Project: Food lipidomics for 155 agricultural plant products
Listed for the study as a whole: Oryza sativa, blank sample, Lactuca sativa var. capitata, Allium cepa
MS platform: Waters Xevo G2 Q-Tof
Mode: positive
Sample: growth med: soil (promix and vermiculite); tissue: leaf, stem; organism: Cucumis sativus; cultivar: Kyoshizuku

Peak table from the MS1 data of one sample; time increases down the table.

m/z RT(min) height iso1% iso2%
716.513 12.24 4.1e2 - -
710.471 12.25 6.2e2 - -
1011.969 12.25 3.6e2 - -
690.503 12.25 1.1e3 - -
712.505 12.25 1.0e3 - -
147.937 12.25 4.5e2 - -
199.169 12.26 4.0e2 - -
688.485 12.26 1.0e3 50 -
170.155 12.26 3.6e2 - -
871.569 12.27 7.5e2 - -
171.149 12.27 4.4e2 - -
155.114 12.28 5.3e2 - -
536.427 12.28 3.7e2 - -
125.107 12.29 6.4e2 - -
129.102 12.29 6.2e2 - -
279.157 12.29 4.9e2 - -
960.950 12.29 9.8e2 - -
125.102 12.29 4.9e2 - -
155.122 12.29 4.5e2 - -
872.560 12.29 6.3e2 - -
171.151 12.29 5.5e2 - -
149.026 12.30 7.1e2 - -
982.960 12.30 5.8e2 - -
693.446 12.30 5.2e2 - -
536.443 12.30 4.6e2 - -
279.093 12.31 4.1e2 - -
111.092 12.32 9.5e2 - -
688.481 12.32 9.2e2 - -
155.119 12.32 7.4e2 - -
1011.956 12.32 6.4e2 - -
427.374 12.32 6.5e2 45 -
689.499 12.32 4.3e2 - -
536.431 12.33 6.0e2 - -
207.159 12.33 4.6e2 - -
114.088 12.33 4.1e2 - -
893.562 12.33 4.0e2 - -
156.139 12.33 3.5e2 - -
1012.975 12.34 4.8e2 - -
142.121 12.34 4.7e2 - -
961.946 12.34 4.2e2 - -
971.930 12.35 1.3e3 61 -
894.563 12.35 8.0e2 - -
711.476 12.35 6.1e2 - -
712.493 12.35 6.0e2 - -
690.504 12.35 9.0e2 69 -
183.149 12.36 1.0e3 - -
972.931 12.36 5.2e2 - -
450.354 12.36 4.8e2 - -
129.100 12.36 4.6e2 - -
757.539 12.36 3.6e2 - -
155.120 12.37 5.4e2 - -
893.539 12.37 5.4e2 - -
392.285 12.37 4.8e2 - -
137.108 12.37 4.1e2 - -
710.479 12.37 4.8e2 - -
1011.939 12.37 4.7e2 - -
1060.814 12.37 4.0e2 - -
893.528 12.38 3.9e2 73 -
151.118 12.38 3.6e2 - -
170.151 12.38 3.7e2 - -
717.443 12.38 3.6e2 - -
693.444 12.39 8.1e2 - -
125.109 12.39 6.8e2 - -
872.557 12.39 6.3e2 - -
714.506 12.40 6.0e2 - -
695.448 12.40 5.6e2 - -
711.485 12.40 4.4e2 - -
535.434 12.40 4.1e2 - -
871.569 12.40 6.6e2 - -
139.126 12.40 3.9e2 - -
151.123 12.41 9.9e2 - -
1012.983 12.41 3.8e2 - -
756.548 12.41 3.7e2 - -
970.918 12.42 9.8e2 - -
125.106 12.42 1.1e3 - -
338.339 12.43 3.6e2 - -
156.139 12.43 3.8e2 - -
170.129 12.44 1.4e3 - -
171.147 12.44 6.7e2 - -
129.098 12.44 5.3e2 - -
711.476 12.44 3.8e2 - -
190.958 12.45 1.0e3 - -
872.572 12.45 4.0e2 - -
149.024 12.45 9.9e2 - -
450.345 12.45 5.7e2 - -
188.958 12.46 9.8e2 - -
147.935 12.46 4.6e2 - -
155.115 12.46 7.5e2 - -
693.441 12.46 3.9e2 - -
536.432 12.46 3.8e2 - -
158.154 12.46 3.6e2 - -
970.925 12.47 4.8e2 89 -
711.462 12.47 3.4e2 - -
690.509 12.48 8.1e2 40 -
219.172 12.48 4.3e2 - -
712.490 12.48 9.4e2 - -
207.156 12.49 3.4e2 - -
167.035 12.49 6.4e2 - -
156.136 12.49 5.6e2 - -
139.125 12.49 5.3e2 - -
114.086 12.49 3.8e2 - -
971.941 12.50 4.7e2 - -
151.122 12.50 7.0e2 - -
392.291 12.51 5.0e2 - -
671.459 12.51 4.7e2 - -
690.497 12.51 7.4e2 47 -
427.382 12.51 5.6e2 - -
893.549 12.52 7.9e2 - -
129.101 12.52 4.9e2 - -
575.503 12.52 6.6e2 - -
199.170 12.52 5.6e2 - -
574.490 12.52 4.1e2 - -
710.496 12.52 3.4e2 - -
125.107 12.52 7.0e2 - -
872.564 12.52 3.8e2 - -
170.128 12.53 1.4e3 22 -
450.360 12.53 5.0e2 - -
871.568 12.54 6.6e2 - -
710.473 12.54 4.4e2 - -
171.148 12.55 5.2e2 - -
391.284 12.55 1.5e3 - -
137.107 12.55 7.0e2 - -
114.092 12.55 5.9e2 - -
450.352 12.55 4.3e2 - -
392.281 12.55 3.5e2 - -
183.146 12.56 1.1e3 - -
149.021 12.56 7.2e2 - -
301.208 12.56 5.9e2 - -
716.521 12.56 3.6e2 - -
129.103 12.56 5.9e2 - -
693.449 12.56 5.1e2 - -
301.212 12.56 4.7e2 - -
279.162 12.57 3.7e2 - -
450.360 12.57 3.5e2 - -
197.168 12.57 4.6e2 - -
712.494 12.58 1.3e3 11 -
894.550 12.58 3.8e2 - -
690.507 12.58 8.4e2 - -
155.115 12.58 5.8e2 - -
871.550 12.59 4.0e2 - -
872.575 12.59 3.9e2 - -
688.494 12.59 9.6e2 49 -
251.184 12.59 5.5e2 - -
158.154 12.59 4.7e2 - -
207.161 12.59 3.9e2 - -
695.466 12.59 3.9e2 - -
688.483 12.59 1.3e3 - -
251.189 12.59 3.4e2 - -
712.484 12.60 7.3e2 - -
111.089 12.60 6.4e2 - -
450.353 12.60 3.8e2 - -
392.289 12.60 4.9e2 - -
111.094 12.61 7.3e2 - -
713.488 12.61 6.5e2 - -
139.126 12.61 5.9e2 - -
710.460 12.62 8.1e2 - -
151.124 12.62 7.5e2 - -
714.507 12.62 4.8e2 - -
715.509 12.62 4.0e2 - -
125.104 12.62 4.3e2 - -
199.166 12.62 3.7e2 - -
112.114 12.63 4.0e2 - -
114.089 12.63 4.1e2 - -
167.037 12.63 3.4e2 - -
149.022 12.64 5.1e2 - -
391.283 12.64 1.1e3 - -
147.931 12.65 1.4e3 - -
693.453 12.65 4.3e2 - -
301.216 12.66 4.4e2 - -
713.486 12.66 4.2e2 - -
717.448 12.67 4.5e2 - -
118.088 12.67 3.9e2 - -
690.492 12.67 1.0e3 - -
142.124 12.68 7.0e2 - -
183.151 12.68 5.6e2 - -
693.445 12.68 6.7e2 - -
125.104 12.69 6.1e2 - -
710.475 12.69 1.1e3 - -
183.147 12.71 6.2e2 - -
156.136 12.71 3.8e2 - -
778.532 12.71 5.2e2 - -
139.118 12.71 5.1e2 - -
689.487 12.72 1.1e3 - -
129.100 12.72 6.4e2 - -
716.525 12.72 4.2e2 - -
757.565 12.72 3.5e2 - -
237.178 12.73 3.5e2 - -
155.114 12.74 6.1e2 - -
671.461 12.74 5.7e2 - -
171.148 12.74 6.7e2 - -
118.083 12.74 5.3e2 - -
691.515 12.75 4.8e2 - -
139.126 12.75 3.9e2 - -
128.104 12.75 8.7e2 - -
128.107 12.76 1.1e3 - -
695.467 12.76 7.9e2 - -
573.490 12.76 5.3e2 - -
183.151 12.76 4.4e2 - -
241.210 12.76 4.6e2 - -
710.474 12.77 1.1e3 - -
142.121 12.77 5.1e2 - -
715.511 12.77 4.8e2 66 -
251.182 12.77 3.4e2 - -
690.503 12.78 1.5e3 50 -
190.958 12.78 9.9e2 - -
697.471 12.78 3.8e2 - -
711.473 12.78 4.6e2 - -
151.092 12.78 4.2e2 - -
125.106 12.78 3.4e2 - -
714.503 12.78 1.2e3 - -
716.523 12.78 7.1e2 - -
171.151 12.78 5.8e2 - -
693.437 12.79 4.8e2 - -
151.116 12.79 4.4e2 - -
129.098 12.79 3.9e2 - -
714.513 12.79 1.0e3 - -
691.473 12.79 7.6e2 - -
199.164 12.80 3.6e2 - -
111.090 12.80 7.2e2 - -
391.287 12.81 7.7e2 - -
183.149 12.81 4.9e2 - -
711.481 12.81 3.6e2 - -
692.510 12.81 3.6e2 - -
137.108 12.81 3.5e2 - -
691.520 12.81 6.2e2 - -
716.512 12.82 3.9e2 - -
710.465 12.82 1.2e3 - -
234.053 12.82 4.1e2 - -
715.518 12.82 3.7e2 - -
711.442 12.83 4.3e2 - -
693.444 12.84 5.7e2 - -
695.468 12.84 4.0e2 50 -
139.115 12.84 3.5e2 - -
695.443 12.84 4.2e2 - -
712.486 12.84 1.7e3 - -
183.143 12.84 4.0e2 - -
711.492 12.85 6.0e2 - -
149.021 12.85 3.4e2 - -
391.274 12.85 5.2e2 - -
693.456 12.86 3.6e2 - -
710.469 12.86 1.7e3 - -
170.128 12.87 1.1e3 14 -
129.103 12.87 4.5e2 - -
188.953 12.87 7.9e2 - -
673.471 12.87 7.7e2 - -
695.454 12.88 4.8e2 - -
125.107 12.88 4.4e2 - -
713.505 12.88 3.7e2 - -
573.482 12.88 3.8e2 - -
713.486 12.88 6.6e2 - -
715.512 12.89 5.5e2 - -
149.930 12.90 1.3e3 - -
207.156 12.90 3.4e2 - -
714.516 12.91 5.4e2 54 -
711.473 12.91 5.5e2 - -
114.092 12.91 3.4e2 - -
690.495 12.92 8.7e2 - -
129.106 12.92 4.6e2 - -
142.122 12.92 4.2e2 - -
797.527 12.92 5.3e2 - -
691.516 12.94 3.4e2 - -
780.556 12.94 3.4e2 - -
757.557 12.95 7.0e2 - -
758.570 12.95 4.9e2 - -
714.508 12.95 8.5e2 - -
171.150 12.95 6.1e2 - -
188.957 12.96 1.1e3 - -
710.474 12.96 8.0e2 - -
190.956 12.96 6.8e2 - -
183.148 12.98 4.4e2 - -
186.039 12.98 4.3e2 - -
712.489 12.98 1.2e3 39 -
139.120 12.99 4.3e2 - -
186.044 13.00 3.9e2 - -
713.511 13.00 5.0e2 - -
171.148 13.01 6.8e2 - -
114.093 13.01 3.5e2 - -
689.496 13.01 7.0e2 - -
183.143 13.02 3.7e2 - -
792.549 13.02 9.5e2 - -
114.088 13.02 4.5e2 - -
690.502 13.03 7.2e2 - -
207.154 13.03 4.0e2 - -
170.124 13.03 5.7e2 - -
714.515 13.04 4.4e2 - -
129.102 13.04 4.8e2 - -
128.105 13.05 4.5e2 - -
125.107 13.06 4.5e2 - -
169.135 13.07 3.9e2 - -
142.120 13.08 4.4e2 - -
114.094 13.09 7.1e2 - -
144.978 13.09 4.0e2 - -
710.459 13.11 7.3e2 - -
144.986 13.11 4.3e2 - -
149.932 13.12 8.1e2 - -
200.058 13.12 3.5e2 - -
793.544 13.13 3.7e2 - -
712.498 13.14 4.0e2 - -
113.073 13.15 3.4e2 - -
688.477 13.15 5.4e2 - -
797.507 13.15 4.7e2 - -
756.550 13.16 1.3e3 - -
190.958 13.16 1.1e3 - -
778.527 13.16 5.7e2 - -
688.490 13.16 4.0e2 - -
169.134 13.17 4.6e2 - -
169.136 13.19 3.6e2 - -
128.110 13.19 3.6e2 - -
149.929 13.20 7.3e2 - -
171.146 13.21 6.5e2 - -
688.470 13.22 4.4e2 - -
196.999 13.25 4.6e2 - -
114.089 13.25 3.7e2 - -
139.048 13.25 4.4e2 - -
188.958 13.25 9.5e2 - -
688.502 13.26 3.5e2 - -
171.149 13.27 7.0e2 - -
169.131 13.27 5.1e2 - -
190.961 13.29 7.5e2 - -
169.126 13.29 4.1e2 - -
103.955 13.30 4.0e2 - -
169.130 13.31 4.4e2 - -
146.983 13.32 1.1e3 - -
128.104 13.33 3.9e2 - -
197.002 13.34 4.1e2 - -
207.163 13.34 3.6e2 - -
149.930 13.35 1.2e3 - -
690.506 13.35 3.6e2 - -
146.981 13.36 1.3e3 - -
190.947 13.37 5.2e2 - -
170.129 13.37 9.1e2 - -
195.121 13.38 3.7e2 - -
149.018 13.39 5.4e2 - -
188.951 13.39 4.9e2 - -
182.987 13.40 3.4e2 - -
171.148 13.41 9.5e2 - -
197.001 13.42 6.6e2 - -
149.932 13.45 9.1e2 - -
103.952 13.45 4.7e2 - -
171.146 13.45 8.2e2 - -
190.958 13.46 8.0e2 - -
171.151 13.46 6.2e2 - -
197.006 13.46 4.1e2 - -
129.103 13.46 3.7e2 - -
258.118 13.49 4.9e2 - -
171.150 13.50 6.3e2 - -
188.958 13.50 1.1e3 - -
251.188 13.50 3.8e2 - -
128.107 13.50 3.8e2 - -
391.285 13.51 3.4e2 - -
169.129 13.53 3.6e2 - -
710.461 13.54 4.2e2 - -
197.001 13.55 6.3e2 - -
207.159 13.55 4.4e2 - -
146.981 13.56 9.8e2 - -
169.132 13.59 4.2e2 - -
190.958 13.60 1.1e3 - -
155.980 13.61 3.8e2 - -
207.155 13.63 1.0e3 - -
171.154 13.63 6.2e2 - -
207.159 13.65 3.8e2 - -
198.094 13.66 3.5e2 - -
197.002 13.67 4.9e2 - -
170.129 13.69 6.9e2 - -
169.132 13.72 4.0e2 - -
197.001 13.75 3.4e2 - -
170.130 13.75 5.6e2 - -
188.959 13.76 8.9e2 - -
190.958 13.78 1.1e3 - -
690.501 13.78 4.5e2 - -
207.164 13.78 3.6e2 - -
128.105 13.78 3.5e2 - -
197.004 13.78 3.5e2 - -
183.149 13.80 3.4e2 - -
170.126 13.81 4.7e2 - -
125.109 13.81 4.2e2 - -
188.961 13.82 8.7e2 - -
146.981 13.83 1.1e3 - -
183.145 13.83 6.1e2 - -
171.150 13.85 1.1e3 - -
128.110 13.85 3.6e2 - -
190.960 13.86 8.0e2 - -
149.023 13.86 5.7e2 - -
169.132 13.87 4.1e2 - -
149.932 13.87 8.8e2 - -
197.004 13.88 4.3e2 - -
146.982 13.90 5.5e2 - -
190.958 13.90 8.7e2 - -
149.934 13.91 8.8e2 - -
188.956 13.91 7.7e2 - -
171.145 13.93 4.0e2 - -
103.954 13.93 3.5e2 - -
149.023 13.93 3.6e2 - -
199.167 13.94 3.4e2 - -
188.960 13.96 8.7e2 - -
144.983 13.98 1.1e3 - -
171.149 13.99 7.8e2 - -
149.931 14.01 1.2e3 - -
144.984 14.01 1.2e3 - -
190.958 14.02 9.3e2 - -
